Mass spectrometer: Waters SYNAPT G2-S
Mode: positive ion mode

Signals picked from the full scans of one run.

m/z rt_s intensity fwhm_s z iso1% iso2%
166.098 42 1.3e3 32 - - -
155.082 46 2.1e3 17 - - -
156.102 46 2.0e3 20 - - -
123.055 46 1.3e3 28 - - -
144.066 46 1.0e3 24 - - -
219.048 46 9.9e2 17 - - -
171.150 46 9.1e2 48 - - -
226.119 51 1.8e3 20 - - -
142.939 51 1.4e3 17 - - -
170.081 51 1.3e3 20 - - -
404.996 54 1.7e3 12 - - -
224.067 54 1.3e3 15 - - -
200.092 54 1.1e3 20 - - -
261.988 54 1.1e3 15 - - -
469.104 54 1.0e3 25 - - -
226.069 54 8.8e2 37 - - -
186.991 54 8.4e2 32 - - -
406.097 54 7.1e2 15 - - -
366.177 54 6.3e2 15 - - -
231.144 59 2.1e3 15 - - -
172.098 59 2.0e3 20 - - -
230.102 59 1.9e3 15 - - -
124.051 59 1.8e3 20 - - -
230.113 59 1.6e3 33 - - -
269.111 59 1.6e3 20 - - -
124.991 59 1.4e3 12 - - -
184.097 59 1.2e3 25 - - -
261.094 59 1.0e3 28 - - -
364.063 59 9.3e2 15 - - -
339.093 59 8.2e2 15 - - -
363.026 59 7.6e2 28 - - -
274.165 59 7.0e2 20 - - -
242.102 59 6.9e2 25 - - -
408.125 59 5.5e2 23 - - -
395.078 59 4.4e2 25 - - -
306.154 62 2.2e3 12 - - -
163.086 62 1.7e3 20 - - -
197.006 62 1.7e3 20 - - -
177.066 62 1.4e3 15 - - -
182.045 62 1.3e3 15 - - -
